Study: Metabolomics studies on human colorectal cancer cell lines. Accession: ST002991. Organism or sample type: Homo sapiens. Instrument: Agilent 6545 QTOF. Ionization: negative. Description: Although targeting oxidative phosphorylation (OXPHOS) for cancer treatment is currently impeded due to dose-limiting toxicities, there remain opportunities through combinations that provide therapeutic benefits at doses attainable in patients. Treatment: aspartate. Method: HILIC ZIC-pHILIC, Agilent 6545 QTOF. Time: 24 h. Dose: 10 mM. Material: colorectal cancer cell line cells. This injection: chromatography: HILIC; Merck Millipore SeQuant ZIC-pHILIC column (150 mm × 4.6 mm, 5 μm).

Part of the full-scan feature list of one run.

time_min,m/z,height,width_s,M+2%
6.15,120.053,5.5e3,14,-
6.15,344.041,3.4e3,76,-
6.16,391.093,2.4e3,82,-
6.17,247.459,4.5e3,18,-
6.17,444.996,3.6e3,4,-
6.17,436.111,2.6e3,4,-
6.18,745.557,2.4e3,80,-
6.19,247.456,4.3e3,5,-
6.20,716.552,2.4e3,7,-
6.22,98.956,2.3e3,18,-
6.23,436.087,5.3e3,98,-
6.23,189.048,2.0e3,7,-
6.24,347.103,2.3e3,57,-
6.25,352.098,6.9e3,16,-
6.26,146.040,3.2e3,44,-
6.26,494.997,2.9e3,9,-
6.26,562.899,2.1e3,7,-
6.26,255.087,2.1e3,34,-
6.26,722.512,2.0e3,67,-
6.27,418.099,4.1e3,5,-
6.27,394.998,3.4e3,33,-
6.27,436.109,3.1e3,3,-
6.27,108.998,2.9e3,43,-
6.28,544.991,3.0e3,13,-
6.28,434.123,2.7e3,8,-
6.30,258.941,2.4e3,10,-
6.31,250.976,3.2e3,9,-
6.31,342.045,2.1e3,13,-
6.31,240.156,2.0e3,12,-
6.32,498.978,2.1e3,12,-
6.33,594.989,2.4e3,11,-
6.35,444.996,3.4e3,5,-
6.36,92.026,2.0e3,11,-
6.37,373.104,2.3e3,33,-
6.39,716.552,2.9e3,5,-
6.40,247.454,4.6e3,8,-
6.40,189.031,3.6e3,76,-
6.40,644.987,2.4e3,7,-
6.42,416.111,4.8e3,24,-
6.43,297.153,5.0e3,41,-
6.43,149.995,2.0e3,28,-
6.44,250.980,2.9e3,21,-
6.46,560.900,3.8e3,9,-
6.46,233.039,2.7e3,166,-
6.46,251.030,2.2e3,51,-
6.48,250.977,2.8e3,15,-
6.52,603.987,2.6e3,4,-
6.53,141.924,3.5e3,68,-
6.53,742.568,2.9e3,14,-
6.53,874.667,2.3e3,82,-
6.54,471.966,4.9e3,14,-
6.54,594.989,2.6e3,9,-
6.54,717.526,2.5e3,93,-
6.55,344.062,2.2e3,30,-
6.55,100.934,2.0e3,9,-
6.57,764.557,2.8e3,37,-
6.58,283.283,6.8e3,65,-
6.58,98.956,2.0e3,12,-
6.59,247.462,4.6e3,7,-
6.60,599.156,3.3e3,60,-
6.61,394.997,4.3e3,14,-
6.63,764.548,2.3e3,8,-
6.64,256.236,2.4e3,51,-
6.66,238.127,2.4e3,10,-
6.69,255.252,6.1e3,66,-
6.69,760.513,2.2e3,77,-
6.70,284.267,2.9e3,64,-
6.71,247.461,4.9e3,5,-
6.72,115.934,2.1e3,8,-
6.75,389.078,2.7e3,60,-
6.76,444.973,8.9e3,477,-
6.76,357.931,2.1e3,64,-
6.77,144.992,1.9e3,7,-
6.78,364.894,2.4e3,46,-
6.78,108.997,2.1e3,5,-
6.79,135.985,6.7e3,40,-
6.79,873.669,3.8e3,83,-
6.79,764.549,2.2e3,6,-
6.79,419.079,2.0e3,41,-
6.80,471.966,6.7e3,14,-
6.80,560.900,5.4e3,9,-
6.80,108.033,2.0e3,11,-
6.81,998.015,2.7e3,64,-
6.82,111.000,3.8e3,49,-
6.82,293.196,3.7e3,63,-
6.82,742.571,2.3e3,5,-
6.84,494.970,8.4e3,96,-
6.84,498.979,3.9e3,26,-
6.84,109.001,2.2e3,11,-
6.85,247.459,5.3e3,8,-
6.85,108.020,3.4e3,39,-
6.86,416.111,5.2e3,24,-
6.86,183.012,2.0e3,17,-
6.87,434.099,6.3e3,85,-
6.87,418.099,4.8e3,6,-
6.87,312.193,2.1e3,9,-
6.88,372.098,3.2e3,75,-
6.88,199.007,2.7e3,43,-
6.88,100.961,2.2e3,9,-
6.89,250.978,3.7e3,18,-
6.90,297.153,6.2e3,43,-
6.90,118.016,2.4e3,57,-
6.90,994.936,2.3e3,115,-
6.91,435.105,8.7e3,9,-
6.91,325.205,8.1e3,72,-
6.91,281.002,4.3e3,64,-
6.91,606.849,2.9e3,65,-
6.93,498.978,4.2e3,3,-
6.93,644.988,2.6e3,9,-
6.93,149.995,2.6e3,32,-
6.94,944.940,3.0e3,96,-
6.95,265.151,2.8e3,7,-
6.96,394.997,4.8e3,64,-
6.97,244.985,7.4e3,79,-
6.98,444.996,4.8e3,9,-
6.98,380.999,2.4e3,37,-
6.98,373.103,2.2e3,21,-
6.99,245.004,3.8e3,76,-
6.99,250.975,3.1e3,7,-
6.99,1007.001,2.6e3,260,-
7.01,130.993,7.4e3,43,-
7.01,195.005,4.6e3,40,-
7.01,326.030,2.4e3,20,-
7.02,344.978,8.5e3,496,-
7.02,339.199,8.0e3,67,-
7.03,435.106,8.6e3,10,-
7.03,239.158,5.5e3,80,-
7.03,294.982,5.4e3,344,-
7.03,265.148,3.0e3,76,-
7.04,90.010,9.3e3,100,-
7.04,434.122,2.9e3,8,-
7.05,94.005,3.6e3,43,-
7.05,245.918,2.7e3,181,-
7.05,295.002,2.6e3,36,-
7.05,251.030,2.1e3,14,-
7.05,250.994,2.0e3,9,-
7.05,380.905,2.0e3,21,-
7.06,471.966,7.4e3,11,-
7.06,231.005,5.0e3,110,-
7.06,138.942,2.3e3,6,-
7.07,416.089,9.4e3,98,-
7.07,111.013,2.2e3,42,-
7.08,198.971,4.3e3,20,-
7.08,96.009,3.2e3,15,-
7.08,389.078,3.1e3,24,-
7.08,331.001,2.8e3,35,-
7.08,240.160,2.7e3,44,-
7.10,131.007,3.7e3,45,-
7.10,480.969,2.3e3,45,-
7.10,340.203,2.2e3,41,-
7.11,311.188,8.4e3,68,-
7.11,164.984,8.3e3,30,-
7.11,194.988,8.2e3,46,-
7.11,138.987,2.5e3,9,-
7.11,604.849,2.4e3,71,-
7.11,301.930,2.1e3,5,-
7.12,196.028,7.4e3,8,-
7.12,258.921,6.1e3,35,-
7.12,196.045,4.8e3,7,-
7.12,165.000,4.3e3,18,-
7.12,339.221,4.2e3,78,-
7.12,242.961,3.5e3,24,-
7.12,293.196,3.3e3,6,-
7.12,220.936,3.2e3,19,-
7.12,144.992,3.0e3,11,-
7.12,302.928,3.0e3,53,-
7.12,164.003,2.1e3,16,-
7.13,498.953,8.6e3,39,-
7.13,987.011,6.8e3,46,-
7.13,112.985,5.8e3,14,-
7.13,260.128,4.1e3,8,-
7.13,114.936,3.5e3,9,-
7.13,197.958,3.1e3,9,-
7.13,112.999,2.8e3,25,-
7.13,241.965,2.2e3,6,-
7.13,379.932,2.2e3,24,-
7.13,1044.932,2.1e3,30,-
7.14,163.988,4.4e3,42,-
7.14,603.985,2.9e3,5,-
7.15,375.030,8.3e3,6,-
7.15,375.053,4.8e3,5,-
7.15,344.999,4.4e3,193,-
7.15,544.991,4.0e3,9,-
7.15,181.006,3.9e3,70,-
7.15,373.083,3.8e3,51,-
7.16,180.989,8.3e3,62,-
7.16,66.010,6.3e3,39,-
7.16,388.990,4.7e3,7,-
7.16,66.020,3.4e3,34,-
7.16,242.175,3.1e3,5,-
7.16,788.153,2.6e3,4,-
7.16,154.087,2.4e3,29,-
7.16,159.066,2.1e3,3,-
7.16,271.116,2.1e3,4,-
7.17,388.968,9.7e3,7,-
7.17,143.035,8.6e3,3,-
7.17,187.061,7.9e3,4,-
7.17,156.005,7.3e3,3,-
7.17,171.030,7.3e3,5,-
7.17,115.076,7.0e3,4,-
7.17,729.088,6.6e3,4,-
7.17,173.080,6.2e3,5,-
7.17,127.053,5.9e3,3,-
7.17,83.050,5.6e3,3,-
7.17,171.066,5.6e3,3,-
7.17,152.986,5.3e3,3,-
7.17,101.061,5.0e3,3,-
7.17,241.143,4.5e3,7,-
7.17,213.076,4.3e3,4,-
7.17,215.093,4.3e3,3,-
7.17,172.986,4.1e3,3,-
7.17,300.119,3.9e3,5,-
7.17,156.020,3.9e3,3,-
7.17,115.040,3.8e3,3,-
7.17,235.170,3.8e3,3,-
7.17,185.080,3.7e3,4,-
7.17,290.990,3.7e3,3,-
7.17,147.043,3.5e3,5,-
7.17,115.090,3.5e3,9,-
7.17,285.133,3.3e3,3,-
7.17,347.125,3.3e3,3,-
7.17,157.087,3.3e3,3,-
7.17,99.045,3.3e3,11,-
7.17,267.160,3.2e3,86,-
7.17,943.531,3.2e3,3,-
7.17,113.061,3.0e3,28,-
7.17,291.144,3.0e3,4,-
7.17,261.133,2.9e3,3,-
7.17,143.085,2.6e3,3,-
7.17,155.071,2.6e3,7,-
7.17,241.163,2.6e3,5,-
7.17,228.160,2.4e3,3,-
7.17,260.148,2.2e3,6,-
7.17,337.159,2.2e3,3,-
7.17,157.122,2.1e3,3,-
7.17,223.189,2.0e3,5,-
7.19,227.129,9.0e3,4,-
7.19,303.165,7.5e3,3,-
7.19,99.009,6.9e3,4,-
7.19,156.997,6.1e3,3,-
7.19,203.092,5.8e3,4,-
7.19,341.182,5.8e3,4,-
7.19,514.673,5.8e3,5,-
7.19,188.093,5.5e3,3,-
7.19,157.051,5.3e3,6,-
7.19,99.021,5.1e3,3,-
7.19,243.122,5.1e3,4,-
7.19,87.008,5.1e3,7,-
7.19,217.108,5.0e3,4,-
7.19,133.087,4.9e3,3,-
7.19,317.159,4.8e3,4,-
7.19,158.083,4.8e3,3,-
7.19,245.103,4.6e3,4,-
7.19,117.056,4.6e3,3,-
7.19,201.076,4.2e3,6,-
7.19,233.103,4.0e3,5,-
7.19,89.024,3.9e3,4,-
7.19,199.060,3.8e3,3,-
7.19,96.960,3.8e3,5,-
7.19,229.071,3.8e3,4,-
7.19,200.129,3.7e3,3,-
7.19,309.101,3.7e3,3,-
7.19,183.065,3.7e3,4,-
7.19,141.055,3.6e3,4,-
7.19,231.086,3.6e3,4,-
7.19,211.097,3.6e3,5,-
7.19,203.110,3.6e3,3,-
7.19,185.045,3.5e3,3,-
7.19,243.159,3.5e3,3,-
7.19,217.072,3.4e3,3,-
7.19,175.097,3.4e3,3,-
7.19,203.056,3.4e3,3,-
7.19,1052.335,3.3e3,5,-
7.19,257.137,3.1e3,3,-
7.19,131.034,2.9e3,3,-
7.19,300.143,2.7e3,5,-
7.19,269.139,2.7e3,4,-
7.19,199.096,2.7e3,3,-
7.19,1002.320,2.6e3,4,-
7.19,317.183,2.6e3,4,-
7.19,357.060,2.6e3,3,-
7.19,125.061,2.6e3,3,-
7.19,96.975,2.6e3,4,-
7.19,117.069,2.5e3,3,-
7.19,175.061,2.4e3,3,-
7.19,215.055,2.3e3,3,-
7.19,344.148,2.2e3,3,-
7.19,169.050,2.1e3,3,-
7.20,124.991,9.4e3,3,-
7.20,173.060,9.1e3,5,-
7.20,125.005,5.3e3,3,-
7.20,129.069,5.2e3,4,-
7.20,79.958,4.3e3,5,-
7.20,174.023,3.9e3,4,-
7.20,331.139,3.7e3,4,-
7.20,182.012,3.5e3,4,-
7.20,296.082,2.8e3,4,-
7.20,98.025,2.6e3,3,-
7.20,333.154,2.3e3,3,-
7.20,219.087,2.2e3,3,-
7.20,337.128,2.1e3,3,-
7.21,237.092,2.0e3,4,-
7.24,594.990,2.3e3,6,-
7.28,133.992,2.1e3,7,-
7.29,352.098,5.6e3,7,-
7.31,165.000,2.0e3,23,-
7.32,544.991,2.8e3,7,-
7.33,171.040,2.2e3,15,-
7.37,120.053,4.7e3,11,-
7.37,325.205,4.6e3,9,-
7.37,189.035,2.3e3,17,-
7.38,295.002,1.9e3,5,-
7.40,258.941,2.4e3,13,-
7.42,172.976,2.0e3,8,-
7.42,249.617,2.0e3,5,-
7.43,96.978,2.1e3,32,-
7.43,293.196,2.0e3,18,-
7.44,434.123,2.4e3,9,-
7.49,594.989,2.2e3,7,-
7.50,267.090,3.1e3,19,-
7.50,251.030,2.1e3,26,-
7.51,560.900,7.4e3,13,-
7.51,255.087,2.0e3,24,-
7.53,471.966,3.0e3,6,-
7.53,98.956,2.0e3,24,-
7.55,180.033,2.5e3,26,-
7.57,344.062,2.7e3,41,-
7.58,80.965,2.5e3,26,-
7.59,137.035,3.5e3,18,-
7.59,339.221,2.5e3,7,-
7.60,137.050,2.1e3,15,-
7.61,189.035,2.6e3,3,-
7.63,144.045,3.7e3,28,-
7.63,342.046,2.0e3,9,-
7.64,293.197,2.3e3,4,-
7.64,144.061,2.1e3,19,-
7.65,188.052,3.2e3,50,-
7.66,112.015,7.0e3,64,-
7.66,325.205,4.5e3,26,-
7.66,112.028,3.6e3,43,-
7.67,134.006,5.9e3,20,-
7.68,191.083,6.4e3,20,-
7.69,165.000,2.1e3,14,-
7.70,177.038,5.8e3,20,-
7.70,191.100,3.2e3,20,-
7.70,444.996,3.0e3,9,-
7.75,188.035,6.1e3,51,-
7.75,281.001,3.3e3,18,-
7.75,250.975,2.3e3,9,-
7.76,599.155,2.7e3,66,-
7.76,331.001,2.2e3,22,-
7.78,208.025,2.3e3,78,-
7.79,416.111,3.9e3,20,-
7.81,189.036,2.6e3,10,-
7.83,644.986,2.1e3,5,-
7.84,379.931,2.0e3,34,-
7.85,498.978,2.3e3,60,-
7.86,168.082,5.8e3,19,-
7.86,233.039,2.0e3,18,-
7.88,293.197,2.2e3,14,-
7.90,560.900,7.1e3,34,-
7.90,350.017,2.1e3,18,-
7.90,297.173,2.0e3,27,-
7.91,471.966,3.2e3,20,-
7.92,280.903,2.4e3,80,-
7.92,150.056,2.1e3,17,-
7.94,394.998,3.9e3,13,-
7.95,444.995,3.1e3,9,-
7.95,434.123,2.6e3,8,-
7.97,164.035,3.0e3,90,-
7.97,251.031,2.7e3,92,-
7.99,352.097,7.6e3,26,-
8.00,329.115,2.2e3,254,-
8.06,297.153,4.7e3,207,-
8.06,111.016,2.0e3,9,-
8.08,544.991,2.3e3,5,-
8.10,344.041,5.1e3,113,-
8.10,220.936,3.0e3,118,-
8.10,257.924,2.2e3,5,-
8.11,444.996,3.5e3,5,-
8.14,247.452,3.9e3,7,-
8.15,163.988,2.0e3,55,-
8.17,154.037,2.3e3,26,-
8.18,340.202,2.1e3,9,-
8.20,594.988,2.1e3,7,-
8.21,293.176,5.0e3,226,-
8.21,331.000,2.4e3,26,-
8.23,255.252,2.7e3,115,-
8.23,189.032,2.6e3,5,-
8.25,347.104,2.7e3,155,-
8.26,247.455,3.7e3,7,-
8.29,352.097,9.8e3,7,-
8.29,326.031,2.9e3,83,-
8.32,394.998,3.9e3,25,-
8.34,471.966,3.3e3,20,-
8.34,380.904,2.4e3,166,-
8.35,342.025,3.3e3,43,-
8.35,115.040,2.3e3,20,-
8.36,283.284,2.8e3,34,-
8.38,416.111,4.4e3,67,-
